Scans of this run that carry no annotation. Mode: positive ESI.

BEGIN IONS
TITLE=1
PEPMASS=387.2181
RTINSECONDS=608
385.256 100
368.072 37
191.137 35
341.200 34
385.201 28
321.173 25
344.053 25
172.112 22
133.085 18
174.117 18
END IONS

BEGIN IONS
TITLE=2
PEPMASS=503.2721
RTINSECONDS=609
457.280 100
501.328 78
501.368 70
198.019 68
400.287 63
438.200 63
241.094 47
501.260 47
399.243 40
465.251 38
END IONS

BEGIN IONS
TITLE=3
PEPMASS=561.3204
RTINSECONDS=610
559.380 100
559.512 20
515.324 10
558.459 9
201.162 8
559.330 8
282.283 7
469.318 7
385.219 7
559.293 6
END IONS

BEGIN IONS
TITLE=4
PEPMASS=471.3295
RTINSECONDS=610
471.328 100
469.312 8
219.871 5
425.312 5
370.217 5
469.249 5
469.364 5
190.907 4
211.097 4
469.403 4
END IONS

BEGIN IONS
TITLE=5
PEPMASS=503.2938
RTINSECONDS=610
457.279 100
399.233 89
501.358 67
344.110 50
486.359 50
471.266 44
265.186 36
458.273 36
481.351 36
487.280 36
END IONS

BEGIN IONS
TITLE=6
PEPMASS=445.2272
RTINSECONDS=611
443.289 100
443.331 91
399.234 89
305.294 39
85.103 35
400.248 35
443.137 35
200.156 29
426.313 28
207.100 24
END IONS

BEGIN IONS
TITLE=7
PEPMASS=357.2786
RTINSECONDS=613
357.274 100
81.070 22
355.282 19
135.118 15
95.083 13
215.177 13
275.200 12
355.248 12
151.151 9
120.090 9
END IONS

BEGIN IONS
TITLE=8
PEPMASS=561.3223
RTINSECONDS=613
561.321 100
559.381 93
559.523 32
515.319 21
559.149 9
559.463 9
366.245 9
457.276 9
134.105 7
515.250 7
END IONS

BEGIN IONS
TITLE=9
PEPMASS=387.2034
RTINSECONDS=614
387.198 100
385.255 37
341.195 29
133.085 10
216.118 7
374.435 7
151.144 5
371.213 5
END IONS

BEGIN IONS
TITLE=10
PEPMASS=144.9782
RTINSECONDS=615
121.966 100
131.959 11
121.913 2
123.961 2
END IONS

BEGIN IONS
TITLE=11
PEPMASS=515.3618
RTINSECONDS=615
515.358 100
429.199 12
382.104 8
513.336 8
495.241 7
402.311 6
435.375 5
374.156 4
513.405 4
512.497 4
END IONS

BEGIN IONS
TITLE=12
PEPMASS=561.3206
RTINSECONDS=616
561.323 100
559.383 73
559.518 17
516.324 7
263.234 5
515.310 5
558.453 5
121.069 5
103.932 4
87.042 4
END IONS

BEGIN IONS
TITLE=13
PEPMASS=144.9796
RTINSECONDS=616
121.965 100
144.983 41
131.961 16
123.964 8
116.970 3
END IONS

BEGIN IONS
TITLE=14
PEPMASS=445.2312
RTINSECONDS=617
443.335 100
443.297 52
399.234 34
357.188 20
399.935 17
107.964 16
83.087 15
379.077 13
261.130 12
440.539 11
END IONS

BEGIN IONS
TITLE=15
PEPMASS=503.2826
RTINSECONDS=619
503.283 100
457.262 17
399.235 12
501.342 9
432.395 6
475.289 5
477.988 5
501.284 5
299.156 5
445.010 5
END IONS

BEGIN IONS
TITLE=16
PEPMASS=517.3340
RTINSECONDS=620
515.353 100
517.330 22
515.264 6
515.165 6
495.802 6
154.999 5
84.042 5
514.198 5
469.317 5
229.236 4
END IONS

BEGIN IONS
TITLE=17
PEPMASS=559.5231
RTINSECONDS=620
457.279 100
516.318 97
137.037 95
165.088 84
233.104 76
310.305 73
353.232 62
418.443 62
557.222 62
556.533 59
END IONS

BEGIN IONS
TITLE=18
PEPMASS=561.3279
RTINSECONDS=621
561.326 100
559.387 81
559.516 20
515.315 14
457.264 5
85.892 4
558.540 4
497.012 4
328.846 4
347.162 4
END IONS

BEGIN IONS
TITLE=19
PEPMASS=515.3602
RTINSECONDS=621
515.356 100
512.339 7
513.433 7
290.161 5
513.497 5
428.271 5
508.865 5
512.472 5
471.791 4
506.842 4
END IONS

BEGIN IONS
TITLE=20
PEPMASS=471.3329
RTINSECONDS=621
471.328 100
391.382 6
422.975 5
468.314 5
469.392 5
241.215 4
469.211 4
468.423 4
229.046 4
449.001 4
END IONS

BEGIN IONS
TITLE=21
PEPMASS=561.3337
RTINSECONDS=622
559.380 100
559.516 36
559.474 13
515.316 12
558.389 11
281.294 10
421.371 9
487.588 8
495.001 8
459.004 7
END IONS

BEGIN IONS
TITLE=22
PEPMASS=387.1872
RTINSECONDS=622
97.099 100
385.251 75
371.218 63
323.658 53
385.295 50
END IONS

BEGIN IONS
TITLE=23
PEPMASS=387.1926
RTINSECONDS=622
387.198 100
385.253 45
295.189 10
339.354 9
341.194 8
385.213 8
225.113 7
321.063 6
144.145 6
365.989 5
END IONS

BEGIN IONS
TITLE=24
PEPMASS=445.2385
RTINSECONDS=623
445.242 100
443.328 21
341.194 9
441.974 6
443.289 6
442.454 5
167.051 5
357.178 5
364.959 5
237.016 4
END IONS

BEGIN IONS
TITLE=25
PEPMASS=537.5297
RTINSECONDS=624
282.279 100
537.535 50
283.280 18
299.302 15
281.298 11
489.810 11
275.098 6
194.118 5
234.915 5
477.246 5
END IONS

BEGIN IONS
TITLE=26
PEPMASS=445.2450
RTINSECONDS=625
445.241 100
443.299 22
443.333 14
399.241 12
400.226 8
131.085 7
381.352 5
371.239 4
END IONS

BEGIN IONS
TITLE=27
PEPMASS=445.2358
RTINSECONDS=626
445.241 100
443.307 22
443.336 19
399.235 17
311.294 8
308.261 5
163.148 4
251.040 4
400.238 4
443.424 4
END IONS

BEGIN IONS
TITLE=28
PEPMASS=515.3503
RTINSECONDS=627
441.414 100
469.307 89
472.333 86
197.191 77
150.064 75
470.316 73
268.176 68
513.410 61
454.144 55
190.900 45
END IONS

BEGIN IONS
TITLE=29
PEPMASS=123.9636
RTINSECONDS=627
124.087 100
123.963 30
123.082 10
123.058 7
123.895 5
124.032 4
END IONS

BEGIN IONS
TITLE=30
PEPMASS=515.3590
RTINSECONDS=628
515.358 100
512.514 6
513.428 6
222.858 5
483.305 5
513.341 5
513.505 5
512.369 4
511.398 4
283.020 3
END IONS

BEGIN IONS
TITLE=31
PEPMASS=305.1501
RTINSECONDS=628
248.090 100
113.055 77
303.139 49
END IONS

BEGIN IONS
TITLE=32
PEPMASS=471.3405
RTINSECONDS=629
468.824 100
469.313 81
109.101 79
122.108 79
400.992 74
99.078 71
112.960 71
133.101 67
228.228 67
408.294 64
END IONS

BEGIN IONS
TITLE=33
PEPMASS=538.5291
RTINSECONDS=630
282.279 100
283.283 21
281.297 20
299.303 17
300.306 5
284.285 3
253.270 3
310.308 2
536.241 1
271.260 1
END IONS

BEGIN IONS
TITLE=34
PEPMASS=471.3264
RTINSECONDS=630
471.327 100
117.096 12
272.969 8
469.205 7
383.276 7
425.333 7
189.171 6
335.214 6
432.966 6
468.474 5
END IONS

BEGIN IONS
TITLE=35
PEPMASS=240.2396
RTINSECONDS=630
199.225 100
198.224 47
199.089 27
89.057 22
END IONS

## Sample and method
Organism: Homo sapiens
MS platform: maXis impact HD
Run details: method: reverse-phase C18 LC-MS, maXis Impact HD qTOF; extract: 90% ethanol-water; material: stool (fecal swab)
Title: American Gut Phase 1 - Metabolomics
Keywords: human, stool, fecal, metabolome
